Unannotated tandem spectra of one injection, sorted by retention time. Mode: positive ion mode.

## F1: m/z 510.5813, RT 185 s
strong (>30%): 136.0753 110.0713 175.1186 488.2778
medium (5-30%): 129.1036 337.1958 266.1249 304.1566 173.0904 201.0870 158.0913 337.1605 417.2460 181.1086 311.1708 209.1020 408.2300 269.1232 248.1141 287.1361 367.1718 116.0693

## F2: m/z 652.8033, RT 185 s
strong (>30%): 129.1000 226.1166 389.2354 415.1606 544.2063 244.1261 130.1034
medium (5-30%): 201.0876 185.0898 110.0718 156.0740 652.8041 258.1399 531.2803 332.1243 344.1241 136.0618 373.1684 102.0535 530.3251 449.1971 184.1096

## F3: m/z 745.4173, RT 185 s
strong (>30%): 745.4200 110.0724
medium (5-30%): 244.1290 528.2880 622.0388 156.0748 253.1629 519.1149 486.2640 406.7716 637.7548 617.3665 546.7559 414.2019 470.5260 580.1923 607.7558 385.7151 459.1223 579.3021 212.1395 297.1522

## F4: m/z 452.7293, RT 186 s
strong (>30%): 136.0754 442.2752 183.1482
medium (5-30%): 137.0786 157.0595 161.0898 383.2267 425.2486 201.1236 270.1643 175.1192 382.2419 215.1112 129.1013 211.1411 175.0720 345.2204 126.0531 158.0922 184.1514 203.0653 443.2800

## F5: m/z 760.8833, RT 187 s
strong (>30%): 342.1282 413.1673 169.0973 213.0828 444.2470 360.1407 141.1027 110.0718 240.1342 541.2971
medium (5-30%): 612.3278 431.1730 259.0915 408.2270 546.2983 466.2178 195.0784 361.1459 409.2382 241.0800 445.2397 414.1665

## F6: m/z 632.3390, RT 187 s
strong (>30%): 110.0697 407.1985 301.1047 136.0618 155.0809 601.3206 195.0859 252.1326 172.0603 127.0860 152.0557 321.1267 252.0994 139.0818 195.1122
medium (5-30%): 102.0529 207.1200 129.1006 246.0945 578.2978 241.0792 116.0676

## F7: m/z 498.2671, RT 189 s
strong (>30%): 187.1434 453.1992
medium (5-30%): 129.1007 188.1462 120.0796 233.0701 187.1068 167.1198 136.0744 215.1333 251.0784 195.0711 159.0757 230.1473 102.0574 101.0742 110.0706 130.0827 171.0755 173.1305 454.2094 466.2585

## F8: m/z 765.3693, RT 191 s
strong (>30%): 765.3678 110.0711 337.1962 175.1183 365.1909
medium (5-30%): 436.2306 209.1018 181.1076 408.2290 266.1248 651.8022 622.2966 157.0967 652.3064 294.1198 437.2338 258.1054 238.1253 338.2029 715.8336 249.1282 304.1630

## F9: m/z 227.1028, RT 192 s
strong (>30%): 189.0418 207.0532 145.0163 163.0268 161.0623 100.9908 139.0511
medium (5-30%): 126.0441 205.0887 183.0768 124.9939 125.0406 118.9396 207.0819 130.0487 105.9361 113.9614 189.0013 135.1159 141.9589 101.9359 107.0499

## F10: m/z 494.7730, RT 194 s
strong (>30%): 173.1272
medium (5-30%): 129.1017 145.0609 110.0713 136.0732 199.0963 240.1320 353.2186 174.1300 198.0862 207.0991 253.1691 128.1056 201.1194 171.1127 258.1573 98.0580 159.0788 131.0799 155.0788 269.1230 177.1040

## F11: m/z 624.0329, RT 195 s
strong (>30%): 622.0289
medium (5-30%): 540.0046
weak (<5%): 477.9874 558.0150 475.9926 393.9698 455.9853

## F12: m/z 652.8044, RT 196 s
strong (>30%): 129.1017 226.1170 652.8027 244.1293 213.0846
medium (5-30%): 544.2059 276.1552 415.1655 130.0851 258.1439 344.1255 147.1123 185.0922 389.2336 545.2105 332.1288 215.1372 227.0670 227.1189 355.1599 247.0741 201.0867

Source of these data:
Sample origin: Homo sapiens
MS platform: maXis
Preparation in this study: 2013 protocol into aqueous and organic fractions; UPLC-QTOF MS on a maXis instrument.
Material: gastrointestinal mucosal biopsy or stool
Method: aqueous extract, maXis
Study: Human dataset
